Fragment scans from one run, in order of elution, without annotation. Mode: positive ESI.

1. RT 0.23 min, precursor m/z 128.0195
68.953;65, 68.984;83, 84.961;999, 86.992;74, 102.929;57, 102.972;167, 118.921;613, 120.982;57, 123.002;78

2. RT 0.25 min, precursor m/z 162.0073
84.959;189, 102.945;125, 103.944;78, 118.920;288, 120.953;246, 122.949;84, 136.930;429, 138.964;447, 139.964;124, 140.966;73, 154.942;385, 156.975;999, 157.975;116, 158.970;134

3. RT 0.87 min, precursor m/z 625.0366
477.991;49, 540.007;130, 558.018;45, 622.029;999, 623.032;239

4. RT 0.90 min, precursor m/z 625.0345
477.990;49, 540.006;131, 558.018;43, 622.029;999, 623.031;225

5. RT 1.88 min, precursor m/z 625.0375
477.989;49, 540.006;124, 558.017;42, 622.029;999, 623.032;227

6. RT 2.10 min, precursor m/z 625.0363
477.989;54, 540.006;139, 558.017;43, 622.029;999, 623.032;227

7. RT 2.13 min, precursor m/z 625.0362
477.989;50, 540.007;131, 558.016;47, 622.029;999, 623.032;249

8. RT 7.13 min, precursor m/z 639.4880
123.041;309, 321.214;120, 337.205;204, 339.144;197, 339.221;378, 341.158;182, 343.220;140, 355.216;295, 357.232;999, 373.228;872, 374.228;197, 375.241;712, 376.244;191, 639.483;119

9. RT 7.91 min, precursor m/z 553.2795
123.042;106, 181.084;87, 193.084;51, 237.111;61, 295.154;55, 462.245;75, 478.241;84, 525.290;54, 533.255;64, 535.271;289, 536.272;146, 550.253;68, 551.264;439, 553.280;999

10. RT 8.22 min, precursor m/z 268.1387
188.083;119, 194.086;117, 195.091;349, 196.099;196, 197.108;123, 202.099;538, 203.106;202, 204.115;242, 209.108;420, 210.114;149, 216.099;303, 223.106;159, 224.126;273, 238.128;999

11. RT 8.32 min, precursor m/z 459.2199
109.065;137, 121.063;192, 123.042;999, 137.059;401, 165.051;192, 179.066;224, 181.082;253, 183.063;347, 193.087;131, 197.083;246, 237.109;144, 255.119;404, 269.137;187, 329.157;205

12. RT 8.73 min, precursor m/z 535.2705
123.041;59, 137.059;24, 138.062;21, 181.084;29, 197.079;36, 223.094;21, 237.107;38, 255.121;30, 307.156;22, 463.291;25, 476.254;50, 507.275;47, 533.384;33, 535.270;999

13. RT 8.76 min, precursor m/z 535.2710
123.042;50, 137.057;36, 179.067;24, 181.085;28, 197.078;31, 237.113;23, 253.138;22, 255.120;46, 463.283;25, 476.262;27, 507.281;45, 533.267;25, 533.409;38, 535.272;999

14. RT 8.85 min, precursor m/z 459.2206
121.062;270, 123.042;999, 137.057;550, 165.053;242, 179.071;228, 181.084;378, 183.063;482, 195.100;157, 197.079;417, 209.078;221, 237.110;196, 255.121;552, 269.135;299, 329.154;199

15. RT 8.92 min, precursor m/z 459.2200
121.063;137, 123.041;999, 137.058;567, 179.068;227, 181.084;357, 183.062;328, 193.083;175, 195.100;191, 197.078;402, 237.112;263, 255.120;500, 269.137;335, 311.151;140, 329.157;208

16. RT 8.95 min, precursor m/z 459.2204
121.063;249, 123.042;999, 137.058;671, 139.071;193, 179.068;195, 181.083;485, 183.064;304, 197.079;568, 209.078;195, 223.094;185, 237.107;234, 255.120;535, 269.136;368, 329.156;224

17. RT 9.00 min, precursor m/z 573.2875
121.064;525, 123.043;562, 137.058;347, 163.073;272, 179.068;293, 181.084;999, 195.099;384, 197.078;547, 209.078;512, 237.111;392, 255.122;380, 295.151;332, 311.149;345, 329.159;359

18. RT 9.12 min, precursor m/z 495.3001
123.044;53, 138.067;46, 177.089;56, 179.069;50, 181.084;74, 193.085;82, 195.100;40, 209.080;48, 235.132;57, 237.109;107, 251.125;38, 295.149;50, 493.272;38, 495.301;999

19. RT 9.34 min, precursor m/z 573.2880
123.042;999, 137.056;519, 181.083;385, 183.064;264, 195.099;361, 197.079;322, 209.079;325, 211.094;238, 223.095;321, 237.109;467, 255.120;635, 325.159;233, 329.156;282, 571.472;443

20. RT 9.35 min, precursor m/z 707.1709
123.041;101, 137.058;38, 183.064;38, 195.098;43, 197.077;42, 209.079;40, 225.062;42, 237.112;44, 255.123;69, 301.063;37, 355.070;62, 357.071;63, 705.370;48, 707.169;999

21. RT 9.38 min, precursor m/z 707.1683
123.043;83, 137.059;35, 181.085;83, 197.080;56, 209.079;39, 223.096;45, 237.110;39, 255.120;64, 329.160;54, 351.177;38, 355.071;37, 357.068;53, 385.189;35, 707.170;999

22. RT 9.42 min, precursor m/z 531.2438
123.042;999, 137.058;999, 181.084;737, 183.063;327, 195.101;509, 197.078;765, 209.081;430, 211.094;379, 255.123;659, 267.120;463, 269.135;286, 271.115;376, 529.259;391, 529.425;567

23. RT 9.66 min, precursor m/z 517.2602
121.062;273, 123.042;999, 137.057;364, 179.069;209, 181.086;499, 195.098;238, 197.077;301, 209.078;235, 237.109;389, 242.249;207, 255.121;394, 496.468;196, 515.374;290, 515.442;832

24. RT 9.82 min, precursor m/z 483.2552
121.061;263, 123.042;821, 137.058;334, 177.090;358, 181.085;441, 195.099;639, 223.093;370, 235.130;294, 237.109;999, 295.151;674, 351.180;286, 353.191;291, 481.261;363, 483.259;300

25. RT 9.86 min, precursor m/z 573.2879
123.042;999, 137.058;598, 179.068;335, 181.083;773, 193.085;412, 195.098;623, 197.079;520, 209.079;415, 211.095;305, 237.110;335, 251.124;328, 255.122;487, 295.152;373, 329.158;600

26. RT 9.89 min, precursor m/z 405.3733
111.044;331, 123.041;359, 181.083;162, 197.080;198, 221.115;148, 235.132;163, 237.110;155, 255.119;139, 347.178;128, 349.159;220, 403.202;143, 403.247;129, 403.322;180, 405.373;999

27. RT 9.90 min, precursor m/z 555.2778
123.042;358, 137.058;173, 179.066;135, 181.083;188, 193.084;144, 195.098;160, 209.079;133, 237.110;293, 250.253;133, 251.125;145, 262.254;999, 263.257;245, 280.264;190, 311.146;143

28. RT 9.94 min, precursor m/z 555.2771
123.042;180, 137.057;85, 181.083;130, 195.100;93, 197.078;86, 209.079;94, 237.111;107, 250.251;150, 253.141;66, 262.253;999, 263.256;207, 280.263;182, 295.154;142, 298.277;72

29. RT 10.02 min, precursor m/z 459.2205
121.062;262, 123.042;999, 137.058;550, 165.052;365, 181.084;539, 183.063;585, 193.084;341, 195.098;356, 197.079;528, 211.094;282, 237.109;352, 255.121;881, 269.135;386, 329.159;297

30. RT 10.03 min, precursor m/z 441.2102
123.041;999, 137.057;286, 179.069;255, 181.083;467, 193.085;379, 195.099;292, 197.076;259, 209.078;333, 223.095;243, 235.132;251, 237.110;616, 251.126;292, 255.120;372, 311.147;313

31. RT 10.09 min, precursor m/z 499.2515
121.062;334, 123.041;999, 137.058;338, 177.087;363, 179.068;374, 181.084;864, 193.083;356, 195.098;544, 197.078;531, 223.094;364, 237.110;724, 255.120;544, 295.153;360, 309.169;389

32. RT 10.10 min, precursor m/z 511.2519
123.042;999, 137.058;505, 181.085;684, 183.062;300, 195.099;301, 197.079;432, 209.078;685, 223.095;417, 235.130;289, 237.109;552, 242.249;328, 252.267;356, 264.269;379, 511.249;314

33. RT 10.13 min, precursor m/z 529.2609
123.041;999, 137.058;471, 179.068;301, 181.083;558, 193.084;333, 197.078;298, 207.101;268, 209.079;583, 211.094;365, 237.110;346, 251.123;262, 255.119;527, 267.122;347, 529.264;331

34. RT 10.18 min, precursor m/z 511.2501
123.041;489, 137.057;279, 181.083;209, 193.083;213, 209.079;270, 223.093;220, 237.109;270, 242.249;411, 252.267;386, 267.122;238, 270.280;796, 494.493;999, 495.496;360, 509.273;213

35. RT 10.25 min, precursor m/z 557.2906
123.042;620, 181.083;598, 195.100;319, 209.079;370, 237.111;401, 255.120;308, 264.270;999, 266.285;354, 282.280;568, 284.298;459, 300.289;322, 520.509;360, 538.519;851, 539.522;350

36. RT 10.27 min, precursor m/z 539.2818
123.041;395, 137.058;232, 181.084;387, 193.084;311, 195.099;303, 209.079;248, 221.114;239, 237.111;374, 251.125;215, 252.270;535, 262.253;999, 270.280;518, 295.151;309, 524.501;546

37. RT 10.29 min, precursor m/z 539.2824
123.042;397, 137.058;305, 181.085;291, 193.085;203, 195.098;251, 209.079;234, 237.110;374, 252.269;298, 262.253;999, 263.258;288, 264.268;257, 270.278;299, 295.150;415, 524.504;440

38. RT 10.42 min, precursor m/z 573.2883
123.042;900, 137.057;665, 179.068;282, 181.084;583, 195.099;327, 197.079;578, 209.079;320, 211.092;290, 237.110;414, 255.120;433, 295.152;284, 329.157;403, 552.531;585, 571.504;999

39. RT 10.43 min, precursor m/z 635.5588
123.042;153, 137.057;91, 181.084;80, 193.083;75, 195.100;70, 197.078;90, 237.109;62, 255.121;99, 295.152;57, 329.158;173, 351.288;493, 352.292;132, 633.539;138, 635.558;999

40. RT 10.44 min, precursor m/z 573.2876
123.041;862, 137.059;300, 181.085;639, 195.099;356, 197.079;530, 223.094;289, 235.131;337, 237.110;390, 255.120;475, 295.152;332, 313.163;346, 329.158;412, 552.537;476, 571.504;999

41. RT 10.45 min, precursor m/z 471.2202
123.042;999, 137.058;355, 179.066;289, 181.083;503, 183.062;280, 193.083;267, 195.101;341, 197.079;338, 209.078;758, 223.094;526, 237.111;472, 255.121;460, 267.121;381, 469.311;399

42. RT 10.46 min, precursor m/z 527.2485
123.042;553, 181.084;318, 197.079;270, 209.078;389, 237.109;314, 242.249;402, 266.285;316, 267.122;261, 284.294;579, 295.152;326, 296.297;432, 506.491;421, 508.511;999, 509.511;368

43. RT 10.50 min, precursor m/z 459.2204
121.063;177, 123.042;999, 137.058;575, 165.053;243, 179.068;214, 181.084;460, 183.063;527, 193.085;202, 195.098;230, 197.078;466, 237.110;314, 255.121;732, 269.136;563, 457.362;249

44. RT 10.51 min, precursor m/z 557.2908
123.043;939, 137.057;604, 179.067;463, 181.083;999, 195.099;698, 197.078;459, 237.109;615, 251.124;393, 255.122;464, 266.285;430, 295.151;658, 538.520;648, 555.291;400, 557.293;535

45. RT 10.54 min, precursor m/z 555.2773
121.062;340, 123.042;999, 137.058;554, 177.088;396, 181.084;759, 195.098;523, 209.079;429, 223.095;479, 237.108;609, 266.285;470, 284.296;421, 295.151;577, 538.519;925, 553.292;509

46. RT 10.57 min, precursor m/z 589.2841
123.042;999, 137.057;690, 181.083;772, 195.099;461, 197.077;562, 209.079;472, 211.094;392, 237.110;593, 255.120;625, 295.152;368, 311.147;386, 329.158;685, 587.457;385, 587.502;442

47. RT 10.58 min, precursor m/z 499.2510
123.041;999, 137.058;274, 179.068;277, 181.084;480, 193.083;242, 195.098;532, 197.079;254, 209.078;240, 235.129;301, 237.110;493, 251.125;232, 255.119;352, 295.153;379, 497.271;218

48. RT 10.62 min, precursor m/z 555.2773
123.042;999, 137.058;435, 163.073;332, 181.083;733, 195.100;442, 197.078;428, 209.079;486, 223.095;333, 235.128;440, 237.109;640, 251.126;395, 295.152;591, 538.521;445, 553.294;367

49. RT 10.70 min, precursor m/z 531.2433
123.042;999, 137.058;405, 181.084;402, 193.086;368, 195.099;326, 197.078;426, 207.100;294, 209.078;379, 211.095;322, 235.131;195, 237.110;322, 255.121;496, 267.119;258, 529.420;302

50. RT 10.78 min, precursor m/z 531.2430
123.042;999, 137.057;558, 165.053;264, 181.084;586, 193.083;294, 195.100;375, 197.079;704, 209.078;255, 211.095;270, 237.109;273, 255.120;474, 267.120;361, 529.390;341, 529.454;301

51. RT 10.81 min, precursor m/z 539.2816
123.042;999, 137.056;456, 181.084;721, 195.099;565, 237.110;672, 242.248;448, 251.122;402, 284.295;368, 295.152;615, 351.178;376, 520.511;353, 522.526;549, 537.263;425, 539.283;468

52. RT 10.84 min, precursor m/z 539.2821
123.042;999, 137.057;451, 181.084;909, 195.099;651, 197.078;418, 223.096;416, 235.130;485, 237.111;921, 277.138;394, 293.138;405, 295.152;637, 522.525;552, 537.264;447, 537.336;404

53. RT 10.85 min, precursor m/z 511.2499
123.041;999, 137.056;363, 179.068;232, 179.105;199, 181.084;374, 193.083;276, 195.099;247, 197.080;277, 209.077;433, 237.108;307, 251.126;308, 267.120;341, 509.260;217, 511.248;298

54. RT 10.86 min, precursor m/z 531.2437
123.042;999, 137.057;510, 179.069;304, 181.085;397, 193.082;234, 195.099;344, 197.078;509, 209.078;192, 211.094;338, 237.109;264, 255.121;429, 271.114;233, 529.396;236, 529.446;214

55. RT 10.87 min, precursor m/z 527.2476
123.042;999, 137.058;405, 181.083;897, 193.084;608, 195.100;535, 197.078;554, 209.080;520, 223.094;631, 237.109;518, 253.141;361, 255.121;437, 267.118;408, 295.151;398, 525.291;334

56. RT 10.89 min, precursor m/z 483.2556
121.063;305, 123.042;999, 137.057;362, 179.068;384, 181.085;673, 193.082;369, 195.099;451, 209.078;351, 223.094;445, 235.131;358, 237.110;873, 251.125;332, 295.151;488, 483.256;403

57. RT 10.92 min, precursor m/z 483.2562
123.042;846, 179.069;321, 181.084;438, 193.083;277, 195.099;408, 197.078;279, 209.078;306, 223.094;350, 235.130;379, 237.111;999, 255.120;267, 295.153;462, 481.245;358, 483.261;346

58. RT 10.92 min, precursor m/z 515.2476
123.042;999, 137.057;558, 179.068;264, 181.084;583, 183.062;299, 193.083;327, 195.100;462, 197.080;501, 209.078;425, 237.109;535, 255.120;601, 267.120;332, 295.151;266, 325.163;280

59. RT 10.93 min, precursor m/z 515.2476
123.041;999, 137.058;314, 179.067;289, 181.084;557, 193.083;291, 195.098;433, 197.080;450, 209.078;284, 223.092;320, 237.108;417, 251.126;356, 253.105;276, 255.121;557, 325.161;310

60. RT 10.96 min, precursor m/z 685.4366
685.437;999

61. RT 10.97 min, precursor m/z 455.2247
121.064;367, 123.042;999, 137.058;611, 179.068;317, 181.084;714, 183.064;350, 195.098;316, 209.079;780, 223.093;294, 237.110;544, 251.124;279, 255.119;331, 267.120;623, 455.221;283

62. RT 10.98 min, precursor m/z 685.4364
685.436;999

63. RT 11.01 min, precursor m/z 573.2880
123.041;999, 137.058;325, 181.083;836, 193.086;359, 195.099;587, 197.079;717, 209.079;406, 211.093;336, 237.111;729, 255.120;518, 267.121;372, 295.151;430, 329.159;496, 573.286;383

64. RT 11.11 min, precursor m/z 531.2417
123.042;999, 137.057;540, 181.084;517, 193.084;231, 195.101;310, 197.078;703, 209.077;383, 211.095;344, 237.111;326, 251.125;213, 255.121;557, 271.117;211, 529.268;213, 529.418;267

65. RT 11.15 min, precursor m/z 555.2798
123.042;999, 137.057;331, 181.083;656, 193.084;385, 195.100;438, 197.078;340, 209.079;396, 223.095;317, 237.109;831, 255.122;273, 295.152;354, 309.168;302, 311.147;293, 553.296;307

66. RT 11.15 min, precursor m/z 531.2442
123.042;999, 137.058;435, 179.069;267, 181.084;518, 193.084;398, 195.100;266, 197.078;445, 209.078;496, 211.093;257, 237.111;275, 251.126;284, 255.121;602, 267.122;351, 529.420;288

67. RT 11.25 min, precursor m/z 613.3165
123.042;999, 137.058;523, 181.083;750, 193.083;395, 195.099;724, 197.078;464, 237.109;963, 251.127;351, 255.121;495, 295.151;570, 309.167;399, 311.147;467, 313.163;563, 329.159;452

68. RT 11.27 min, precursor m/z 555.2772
123.042;999, 137.058;552, 181.083;662, 193.084;337, 195.099;558, 197.078;407, 209.078;338, 223.096;323, 237.109;780, 255.121;310, 295.151;557, 309.166;272, 311.144;365, 555.277;269

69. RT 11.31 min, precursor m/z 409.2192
123.042;522, 137.057;375, 179.068;608, 179.105;374, 181.084;300, 209.080;398, 223.094;690, 237.109;999, 291.158;294, 349.160;334, 349.199;406, 351.177;516, 407.204;395, 409.218;598

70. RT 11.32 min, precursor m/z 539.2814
123.042;213, 177.088;80, 181.083;177, 193.083;102, 209.079;103, 223.095;87, 235.130;89, 237.110;158, 251.126;86, 281.296;176, 282.280;999, 283.283;184, 295.151;122, 299.306;199

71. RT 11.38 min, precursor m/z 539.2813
123.041;577, 181.083;432, 193.083;277, 195.100;378, 209.079;283, 223.095;374, 235.131;299, 237.110;536, 251.125;226, 282.278;999, 283.282;218, 295.152;390, 537.266;230, 539.285;251

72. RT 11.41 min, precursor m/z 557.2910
123.042;999, 137.057;571, 181.084;796, 193.084;260, 195.100;441, 197.080;413, 209.078;296, 223.095;432, 237.110;708, 251.124;257, 255.122;402, 295.153;483, 555.315;262, 557.294;352

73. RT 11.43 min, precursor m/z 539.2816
123.042;999, 137.057;348, 179.069;319, 181.084;520, 193.083;339, 195.101;418, 197.079;285, 223.095;389, 237.109;757, 267.122;320, 282.281;283, 293.136;296, 295.148;395, 537.300;308

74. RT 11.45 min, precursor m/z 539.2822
123.042;999, 137.057;499, 181.084;653, 193.083;377, 195.100;443, 209.079;334, 235.131;359, 237.111;642, 251.127;320, 282.279;328, 293.135;332, 295.152;669, 537.260;342, 539.281;381

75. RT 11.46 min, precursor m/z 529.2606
123.041;999, 137.058;617, 181.084;859, 193.085;378, 195.100;484, 197.079;719, 209.078;533, 211.092;350, 223.096;398, 237.111;400, 255.121;533, 267.122;523, 295.150;376, 529.266;320

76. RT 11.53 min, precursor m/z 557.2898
123.042;999, 137.057;409, 181.084;920, 193.083;304, 195.100;480, 197.080;462, 209.078;431, 223.094;290, 235.131;270, 237.110;597, 251.124;295, 255.122;410, 295.152;400, 311.147;384

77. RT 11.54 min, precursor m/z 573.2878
123.042;999, 137.058;481, 181.084;610, 195.100;696, 197.079;593, 211.095;370, 223.094;330, 237.110;539, 251.125;293, 255.119;590, 295.152;344, 313.163;283, 329.156;491, 571.272;269

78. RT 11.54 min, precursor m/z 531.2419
123.042;999, 137.058;354, 179.067;277, 181.083;548, 193.085;292, 195.100;345, 197.079;445, 209.078;248, 237.111;401, 253.106;235, 255.121;480, 267.120;320, 307.153;239, 529.421;356

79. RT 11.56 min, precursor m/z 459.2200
123.042;999, 137.058;735, 138.064;268, 165.051;198, 179.068;228, 181.084;477, 183.063;659, 193.085;221, 197.079;579, 237.111;292, 253.137;231, 255.120;722, 269.136;662, 329.158;316

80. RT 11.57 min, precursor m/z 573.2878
123.041;999, 137.057;396, 181.084;637, 195.099;346, 197.079;582, 209.077;298, 211.094;278, 237.111;442, 251.127;270, 253.105;297, 255.121;427, 295.153;328, 329.157;332, 573.289;270

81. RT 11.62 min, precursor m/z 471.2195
123.041;999, 137.059;254, 165.052;295, 181.084;553, 193.083;319, 197.077;301, 207.101;298, 209.079;728, 223.095;477, 237.109;306, 255.121;287, 281.134;278, 469.248;262, 469.305;258

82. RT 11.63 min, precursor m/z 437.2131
123.041;811, 137.058;269, 163.073;471, 181.081;298, 193.084;999, 209.078;718, 223.091;359, 235.131;277, 237.110;639, 251.126;345, 267.120;644, 435.202;372, 435.268;280, 437.211;731

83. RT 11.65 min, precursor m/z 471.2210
123.042;775, 137.057;394, 179.105;259, 181.083;585, 193.083;335, 197.078;285, 207.101;240, 209.077;999, 237.111;303, 255.117;375, 267.119;430, 281.135;259, 469.241;230, 469.309;285

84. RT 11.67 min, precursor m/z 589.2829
123.041;999, 137.057;503, 181.083;779, 193.083;326, 195.098;438, 197.078;675, 209.078;397, 211.095;381, 237.110;599, 255.120;934, 269.137;347, 295.151;302, 311.149;320, 329.157;531

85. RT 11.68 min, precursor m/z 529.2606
123.042;999, 137.058;498, 181.083;367, 193.082;231, 195.098;418, 197.079;565, 209.079;500, 237.109;443, 251.124;221, 253.140;248, 255.121;246, 267.121;276, 295.148;219, 527.278;258

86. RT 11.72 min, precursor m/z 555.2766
123.042;999, 137.058;535, 177.090;330, 181.083;983, 193.083;438, 195.099;503, 197.078;456, 209.079;459, 237.111;846, 255.120;459, 295.151;501, 311.149;325, 553.294;357, 555.279;331

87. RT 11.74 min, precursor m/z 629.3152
123.043;999, 137.057;639, 181.085;468, 195.100;536, 197.078;582, 209.079;430, 223.095;414, 237.110;568, 255.121;635, 267.119;314, 295.153;487, 313.160;407, 323.146;396, 329.157;844

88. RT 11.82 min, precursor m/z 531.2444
123.042;999, 137.057;399, 179.068;196, 181.084;412, 193.084;276, 195.099;271, 197.078;364, 209.078;330, 211.093;244, 223.094;193, 237.109;209, 255.121;452, 267.118;232, 529.424;235

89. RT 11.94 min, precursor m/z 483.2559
123.042;760, 177.089;353, 181.084;978, 193.085;326, 195.099;486, 209.078;400, 223.094;389, 235.131;339, 237.110;999, 251.124;327, 293.135;328, 295.153;763, 481.246;354, 483.254;369

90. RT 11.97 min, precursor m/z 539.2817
123.042;999, 137.058;413, 179.067;449, 181.084;617, 193.083;529, 195.099;728, 209.077;465, 221.114;404, 223.094;433, 235.130;435, 237.110;658, 295.152;748, 309.169;538, 537.291;377

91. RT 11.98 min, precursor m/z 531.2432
123.042;999, 137.058;907, 181.084;613, 183.062;288, 193.084;378, 195.100;337, 197.078;855, 209.078;496, 211.095;567, 223.095;363, 237.110;408, 251.127;289, 255.120;606, 267.119;428

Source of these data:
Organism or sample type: Ceratotherium simum simum
MS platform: maXis
Preparation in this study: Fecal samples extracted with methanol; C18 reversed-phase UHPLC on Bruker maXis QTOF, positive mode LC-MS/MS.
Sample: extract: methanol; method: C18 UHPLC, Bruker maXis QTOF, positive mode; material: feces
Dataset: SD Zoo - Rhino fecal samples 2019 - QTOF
